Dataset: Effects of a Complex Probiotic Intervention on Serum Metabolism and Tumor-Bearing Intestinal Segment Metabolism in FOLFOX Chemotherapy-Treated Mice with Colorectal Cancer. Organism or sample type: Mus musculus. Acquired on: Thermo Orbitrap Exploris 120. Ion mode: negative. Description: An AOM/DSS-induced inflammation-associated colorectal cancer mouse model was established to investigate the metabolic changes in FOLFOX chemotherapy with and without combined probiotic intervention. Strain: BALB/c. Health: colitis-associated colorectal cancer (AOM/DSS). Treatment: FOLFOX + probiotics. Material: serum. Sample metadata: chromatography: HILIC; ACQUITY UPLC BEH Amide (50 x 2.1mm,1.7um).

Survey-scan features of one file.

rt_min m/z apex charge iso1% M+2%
0.93 1030.620 3.7e5 1 63 -
0.93 980.603 3.4e5 1 43 -
0.93 930.592 3.2e5 1 56 -
0.93 886.545 2.8e5 1 32 -
0.93 558.996 2.6e5 - - -
0.93 186.987 2.5e5 - - -
0.93 1009.704 2.0e5 1 60 -
0.93 225.026 1.9e5 - - -
0.93 285.963 1.8e5 - - -
0.93 127.014 1.7e5 - - -
0.93 873.064 1.7e5 - - -
0.93 138.019 1.7e5 - - -
0.93 130.022 1.5e5 - - -
0.93 296.956 1.5e5 - - -
0.93 427.013 1.4e5 - - -
0.93 899.530 1.4e5 - - -
0.93 1174.610 1.4e5 - - -
0.93 1064.584 1.4e5 - - -
0.93 369.067 1.4e5 - - -
0.93 437.072 1.3e5 - - -
0.93 167.020 1.2e5 - - -
0.93 126.019 1.0e5 - - -
0.93 1039.568 9.7e4 - - -
0.93 395.032 8.9e4 - - -
0.93 377.052 8.6e4 - - -
0.93 821.604 8.1e4 - - -
0.93 344.984 7.9e4 - - -
0.94 154.025 1.5e6 1 6 -
0.94 282.008 1.5e6 - - -
0.94 518.002 9.3e5 1 18 9
0.94 307.083 8.8e5 - - -
0.94 637.071 8.3e5 1 26 -
0.94 99.008 8.3e5 - - -
0.94 669.019 7.3e5 1 25 18
0.94 297.982 6.2e5 - - -
0.94 533.976 5.5e5 1 23 -
0.94 1006.620 4.6e5 1 56 34
0.94 349.057 4.1e5 - - -
0.94 335.077 3.5e5 - - -
0.94 139.001 3.3e5 - - -
0.94 899.595 2.9e5 - - -
0.94 121.999 2.9e5 - - -
0.94 281.088 2.4e5 - - -
0.94 306.087 2.0e5 - - -
0.94 889.038 1.7e5 - - -
0.94 383.014 1.5e5 - - -
0.94 602.980 1.4e5 - - -
0.94 233.154 1.4e5 - - -
0.94 1003.658 1.4e5 - - -
0.94 350.088 1.4e5 - - -
0.94 537.095 1.3e5 - - -
0.94 417.320 1.2e5 - - -
0.94 738.022 1.2e5 - - -
0.94 456.990 1.2e5 - - -
0.94 389.289 1.2e5 - - -
0.94 295.007 1.1e5 - - -
0.94 334.081 1.1e5 - - -
0.94 296.984 9.8e4 - - -
0.94 521.032 9.7e4 - - -
0.94 297.242 9.7e4 - - -
0.94 106.066 9.0e4 - - -
0.94 490.983 8.5e4 - - -
0.95 424.086 2.0e5 - - -
0.95 753.996 1.5e5 - - -
0.95 1007.688 9.5e4 - - -
0.96 375.180 5.3e5 - - -
0.96 183.015 3.6e5 - - -
0.96 618.953 1.9e5 - - -
0.96 355.019 1.3e5 - - -
0.96 128.046 1.1e5 - - -
0.96 483.910 1.0e5 - - -
0.97 206.012 3.3e5 - - -
0.97 337.075 1.4e5 - - -
0.97 382.113 1.4e5 - - -
0.97 335.151 1.2e5 - - -
0.97 901.599 1.0e5 - - -
0.98 116.928 1.5e6 - - -
0.98 137.986 4.3e5 - - -
0.98 577.372 2.5e5 - - -
0.98 290.087 2.2e5 - - -
0.98 440.059 1.2e5 - - -
0.98 314.063 1.1e5 - - -
0.98 254.989 1.1e5 - - -
0.98 112.051 1.1e5 - - -
0.98 206.048 8.1e4 - - -
0.99 382.959 1.5e5 - - -
0.99 262.092 1.4e5 - - -
0.99 198.113 1.3e5 - - -
0.99 179.037 9.6e4 - - -
0.99 231.978 9.5e4 - - -
0.99 398.933 8.9e4 - - -
0.99 366.985 8.4e4 - - -
0.99 326.186 6.7e4 - - -
1.01 202.071 1.1e6 1 8 -
1.01 331.053 2.3e5 - - -
1.01 281.078 1.5e5 - - -
1.01 149.027 1.3e5 - - -
1.01 341.109 1.3e5 - - -
1.01 155.020 1.3e5 - - -
1.01 238.048 1.3e5 - - -
